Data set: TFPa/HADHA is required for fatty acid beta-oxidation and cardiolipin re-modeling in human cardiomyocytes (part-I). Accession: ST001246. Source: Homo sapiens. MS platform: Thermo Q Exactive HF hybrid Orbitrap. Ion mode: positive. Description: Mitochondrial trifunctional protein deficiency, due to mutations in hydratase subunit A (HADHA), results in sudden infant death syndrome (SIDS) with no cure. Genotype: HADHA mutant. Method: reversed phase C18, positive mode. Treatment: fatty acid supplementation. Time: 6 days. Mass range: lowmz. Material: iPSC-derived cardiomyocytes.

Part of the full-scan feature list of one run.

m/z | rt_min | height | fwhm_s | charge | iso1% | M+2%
177.1345 | 0.40 | 3.6e5 | 3 | - | - | -
199.1806 | 0.40 | 3.0e5 | 3 | - | - | -
262.1648 | 0.40 | 2.6e5 | 2 | - | - | -
158.9640 | 0.40 | 2.4e5 | 2 | - | - | -
318.2273 | 0.40 | 2.4e5 | 2 | - | - | -
255.2178 | 0.40 | 2.1e5 | 3 | - | - | -
378.9001 | 0.40 | 2.1e5 | 2 | - | - | -
241.1545 | 0.40 | 2.0e5 | 2 | - | - | -
352.8972 | 0.40 | 2.0e5 | 2 | - | - | -
294.9388 | 0.40 | 1.8e5 | 2 | - | - | -
488.8723 | 0.40 | 1.5e5 | 2 | - | - | -
133.0317 | 0.40 | 1.5e5 | 2 | - | - | -
146.1175 | 0.40 | 1.5e5 | 2 | - | - | -
166.0862 | 0.40 | 1.7e6 | 3 | 1 | 8 | -
317.1148 | 0.40 | 1.4e6 | 3 | 1 | 16 | 6
173.0784 | 0.40 | 1.4e6 | 2 | - | - | -
167.0928 | 0.40 | 1.4e6 | 2 | - | - | -
253.1909 | 0.40 | 1.2e6 | 3 | 1 | 15 | -
260.2080 | 0.40 | 1.2e6 | 2 | 1 | 8 | -
244.1542 | 0.40 | 8.7e5 | 2 | 1 | 14 | -
175.0016 | 0.40 | 5.6e5 | 2 | - | - | -
189.0523 | 0.40 | 5.1e5 | 2 | - | - | -
205.0971 | 0.40 | 4.2e5 | 3 | - | - | -
217.1046 | 0.40 | 4.1e5 | 2 | - | - | -
174.1488 | 0.40 | 3.9e5 | 2 | - | - | -
275.1421 | 0.40 | 3.5e5 | 2 | - | - | -
252.0454 | 0.40 | 3.0e5 | 4 | - | - | -
188.0705 | 0.40 | 2.6e5 | 3 | - | - | -
121.0397 | 0.40 | 1.9e5 | 2 | - | - | -
208.1543 | 0.40 | 1.8e5 | 2 | - | - | -
200.1452 | 0.41 | 1.6e6 | 3 | 1 | 11 | -
195.1227 | 0.41 | 1.6e6 | 2 | 1 | 8 | -
151.0965 | 0.41 | 1.2e6 | 2 | - | - | -
175.1189 | 0.41 | 5.2e5 | 4 | 1 | 7 | -
223.1415 | 0.41 | 5.2e5 | 4 | - | - | -
134.0600 | 0.41 | 3.2e5 | 2 | - | - | -
168.1231 | 0.41 | 2.8e5 | 2 | - | - | -
139.0502 | 0.41 | 2.1e5 | 2 | - | - | -
190.1438 | 0.41 | 2.0e5 | 2 | - | - | -
300.2015 | 0.41 | 1.6e5 | 3 | - | - | -
256.1753 | 0.41 | 1.5e5 | 3 | - | - | -
199.1489 | 0.42 | 3.6e5 | 3 | - | - | -
151.0352 | 0.42 | 2.0e5 | 5 | - | - | -
191.0402 | 0.42 | 1.7e5 | 5 | - | - | -
200.0738 | 0.43 | 7.5e5 | 3 | - | - | -
156.1383 | 0.43 | 1.6e5 | 3 | - | - | -
201.1597 | 0.44 | 1.4e6 | 3 | 1 | 10 | -
184.1332 | 0.44 | 5.6e5 | 2 | - | - | -
279.2066 | 0.44 | 4.7e5 | 2 | - | - | -
180.1019 | 0.44 | 4.2e5 | 2 | - | - | -
267.2065 | 0.44 | 3.0e5 | 4 | - | - | -
188.1280 | 0.44 | 2.7e5 | 2 | - | - | -
260.1854 | 0.44 | 2.5e5 | 2 | - | - | -
265.1909 | 0.44 | 2.5e5 | 3 | 1 | 21 | -
219.1127 | 0.44 | 2.0e5 | 2 | - | - | -
246.2173 | 0.44 | 2.0e5 | 1 | - | - | -
223.1541 | 0.44 | 1.8e5 | 2 | - | - | -
225.1097 | 0.44 | 1.7e5 | 2 | - | - | -
233.1858 | 0.44 | 1.6e5 | 2 | - | - | -
168.0655 | 0.44 | 1.5e5 | 5 | - | - | -
142.1226 | 0.44 | 1.5e5 | 2 | - | - | -
172.1331 | 0.44 | 1.6e6 | 2 | 1 | 10 | -
335.1058 | 0.44 | 1.0e6 | 2 | 1 | 15 | -
281.2223 | 0.44 | 7.1e5 | 2 | - | - | -
203.1389 | 0.44 | 4.7e5 | 2 | - | - | -
241.1909 | 0.44 | 4.5e5 | 2 | - | - | -
293.2223 | 0.44 | 4.3e5 | 2 | - | - | -
160.0426 | 0.44 | 4.2e5 | 2 | - | - | -
217.1909 | 0.44 | 3.9e5 | 2 | - | - | -
221.2013 | 0.44 | 3.1e5 | 2 | - | - | -
133.0760 | 0.44 | 3.0e5 | 2 | - | - | -
193.1436 | 0.44 | 2.7e5 | 2 | - | - | -
217.1543 | 0.44 | 2.6e5 | 2 | - | - | -
357.0880 | 0.44 | 2.5e5 | 2 | - | - | -
183.1016 | 0.44 | 2.4e5 | 3 | - | - | -
235.0979 | 0.44 | 2.3e5 | 2 | - | - | -
155.1066 | 0.44 | 2.3e5 | 2 | - | - | -
170.1539 | 0.44 | 1.6e5 | 2 | - | - | -
198.1488 | 0.45 | 9.6e5 | 2 | - | - | -
160.0756 | 0.45 | 8.9e5 | 2 | - | - | -
186.1488 | 0.45 | 6.9e5 | 2 | - | - | -
183.1492 | 0.45 | 6.0e5 | 2 | - | - | -
295.2380 | 0.45 | 5.7e5 | 2 | 1 | 14 | -
216.1592 | 0.45 | 5.7e5 | 2 | - | - | -
261.2172 | 0.45 | 3.5e5 | 2 | - | - | -
242.1750 | 0.45 | 2.7e5 | 2 | - | - | -
238.1414 | 0.45 | 2.6e5 | 2 | - | - | -
291.1013 | 0.45 | 2.6e5 | 3 | - | - | -
138.1278 | 0.45 | 2.4e5 | 3 | - | - | -
146.9802 | 0.45 | 2.2e5 | 12 | - | - | -
221.1646 | 0.45 | 1.8e5 | 2 | - | - | -
235.2169 | 0.46 | 5.8e5 | 2 | - | - | -
144.9821 | 0.46 | 4.7e5 | 11 | - | - | -
332.2430 | 0.46 | 3.0e5 | 2 | - | - | -
165.0480 | 0.46 | 2.9e5 | 1 | - | - | -
367.1320 | 0.46 | 2.6e5 | 2 | - | - | -
214.0738 | 0.46 | 2.5e5 | 10 | - | - | -
288.2168 | 0.46 | 2.1e5 | 2 | - | - | -
230.1750 | 0.47 | 1.7e6 | 2 | - | - | -
275.2329 | 0.47 | 7.9e5 | 2 | - | - | -
252.1569 | 0.47 | 5.9e5 | 2 | - | - | -
386.1896 | 0.47 | 5.4e5 | 2 | 1 | 24 | -
200.1644 | 0.47 | 3.7e5 | 2 | - | - | -
251.1852 | 0.47 | 3.6e5 | 2 | - | - | -
200.0700 | 0.47 | 1.7e5 | 4 | - | - | -
184.1697 | 0.47 | 1.5e5 | 2 | - | - | -
309.2534 | 0.47 | 1.0e6 | 2 | - | - | -
209.2011 | 0.47 | 2.0e5 | 2 | - | - | -
216.1955 | 0.48 | 6.1e5 | 2 | - | - | -
311.1464 | 0.48 | 3.1e5 | 2 | - | - | -
306.1910 | 0.48 | 2.9e5 | 3 | - | - | -
233.0783 | 0.48 | 2.8e5 | 3 | - | - | -
232.1540 | 0.48 | 2.2e5 | 2 | - | - | -
334.2222 | 0.48 | 2.1e5 | 2 | - | - | -
196.1800 | 0.48 | 1.5e5 | 9 | - | - | -
252.2168 | 0.49 | 1.6e6 | 2 | 1 | 14 | -
288.2280 | 0.49 | 6.8e5 | 2 | - | - | -
131.1066 | 0.49 | 5.3e5 | 2 | - | - | -
229.1408 | 0.49 | 4.0e5 | 2 | - | - | -
180.1746 | 0.49 | 3.5e5 | 2 | - | - | -
331.2953 | 0.49 | 3.1e5 | 2 | - | - | -
208.1694 | 0.49 | 1.8e5 | 2 | - | - | -
183.0917 | 0.49 | 1.5e5 | 2 | - | - | -
307.2378 | 0.50 | 3.7e5 | 2 | 1 | 17 | -
214.1794 | 0.50 | 2.2e5 | 3 | - | - | -
404.2065 | 0.50 | 1.7e6 | 2 | 1 | 22 | -
376.1752 | 0.50 | 1.7e6 | 2 | 1 | 22 | -
359.1488 | 0.50 | 6.0e5 | 2 | - | - | -
259.1472 | 0.50 | 3.8e5 | 12 | - | - | -
323.2692 | 0.50 | 2.7e5 | 3 | - | - | -
258.2063 | 0.52 | 2.1e5 | 2 | - | - | -
224.1280 | 0.52 | 1.6e5 | 2 | - | - | -
167.9935 | 0.52 | 1.5e5 | 1 | - | - | -
360.2742 | 0.53 | 6.5e5 | 2 | - | - | -
316.2481 | 0.53 | 5.0e5 | 2 | - | - | -
321.2535 | 0.53 | 3.4e5 | 4 | 1 | 22 | -
366.2636 | 0.54 | 2.4e5 | 10 | 1 | 25 | -
228.1958 | 0.54 | 1.2e6 | 3 | 1 | 15 | -
290.0744 | 0.54 | 4.0e5 | 2 | - | - | -
273.2536 | 0.54 | 3.9e5 | 3 | 1 | 14 | -
250.1775 | 0.54 | 3.1e5 | 3 | - | - | -
163.0753 | 0.54 | 2.0e5 | 2 | - | - | -
284.1849 | 0.54 | 1.7e5 | 2 | - | - | -
203.1213 | 0.54 | 1.5e5 | 2 | - | - | -
257.1681 | 0.55 | 3.2e5 | 2 | - | - | -
261.1098 | 0.55 | 2.5e5 | 2 | - | - | -
283.1804 | 0.55 | 2.5e5 | 4 | - | - | -
292.0726 | 0.55 | 2.1e5 | 2 | - | - | -
239.1278 | 0.55 | 1.9e5 | 2 | - | - | -
439.3528 | 0.55 | 1.9e5 | 2 | - | - | -
277.2636 | 0.55 | 1.7e5 | 1 | - | - | -
278.8931 | 0.55 | 1.6e5 | 10 | - | - | -
340.2481 | 0.56 | 2.9e5 | 3 | 1 | 23 | -
368.2795 | 0.57 | 3.2e5 | 3 | 1 | 28 | -
296.2582 | 0.57 | 2.8e5 | 6 | - | - | -
345.2036 | 0.57 | 2.2e5 | 3 | - | - | -
272.2219 | 0.58 | 6.9e5 | 3 | - | - | -
254.2112 | 0.58 | 3.2e5 | 2 | - | - | -
432.2377 | 0.58 | 2.2e5 | 3 | - | - | -
342.2639 | 0.58 | 1.9e5 | 2 | - | - | -
404.2063 | 0.58 | 1.8e5 | 2 | - | - | -
305.2109 | 0.58 | 1.8e5 | 2 | - | - | -
351.3004 | 0.58 | 3.0e5 | 2 | 1 | 24 | -
312.2529 | 0.58 | 2.3e5 | 3 | - | - | -
198.1766 | 0.58 | 2.2e5 | 13 | - | - | -
294.2425 | 0.59 | 4.8e5 | 4 | 1 | 21 | -
334.2349 | 0.59 | 2.3e5 | 3 | - | - | -
314.2686 | 0.59 | 2.2e5 | 2 | - | - | -
146.0632 | 0.59 | 1.5e5 | 2 | - | - | -
268.1936 | 0.60 | 1.5e6 | 27 | - | - | -
386.2896 | 0.60 | 6.0e5 | 2 | - | - | -
357.3108 | 0.60 | 3.5e5 | 3 | - | - | -
125.9862 | 0.60 | 2.5e5 | 12 | - | - | -
336.2506 | 0.60 | 2.5e5 | 2 | - | - | -
167.0126 | 0.60 | 2.1e5 | 6 | - | - | -
460.2690 | 0.61 | 2.0e5 | 2 | - | - | -
435.3318 | 0.62 | 7.4e5 | 3 | - | - | -
407.3012 | 0.62 | 7.2e5 | 3 | - | - | -
773.4933 | 0.63 | 1.8e6 | 1 | - | - | -
225.1958 | 0.63 | 1.6e6 | 2 | - | - | -
505.4102 | 0.63 | 1.5e6 | 2 | - | - | -
420.2964 | 0.63 | 1.5e6 | 2 | - | - | -
444.2959 | 0.63 | 1.3e6 | 2 | - | - | -
386.8439 | 0.63 | 9.8e5 | 2 | - | - | -
368.2790 | 0.64 | 8.3e5 | 3 | - | - | -
274.2739 | 0.65 | 3.2e5 | 2 | - | - | -
139.1229 | 0.66 | 2.0e5 | 65 | - | - | -
432.2377 | 0.66 | 1.6e6 | 1 | 1 | 25 | -
415.2112 | 0.66 | 1.3e6 | 1 | 1 | 28 | -
156.1131 | 0.66 | 7.6e5 | 16 | - | - | -
144.9821 | 0.66 | 4.0e5 | 47 | - | - | -
318.3001 | 0.66 | 1.5e5 | 1 | - | - | -
388.3055 | 0.67 | 1.4e6 | 2 | 1 | 24 | -
310.2374 | 0.67 | 1.7e5 | 3 | - | - | -
124.0869 | 0.68 | 4.2e5 | 24 | - | - | -
125.9862 | 0.68 | 2.6e5 | 55 | - | - | -
146.0633 | 0.68 | 1.7e5 | 11 | - | - | -
167.0127 | 0.69 | 2.4e5 | 18 | - | - | -
320.1245 | 0.69 | 1.6e5 | 1 | - | - | -
428.3844 | 0.70 | 1.6e6 | 1 | 1 | 23 | -
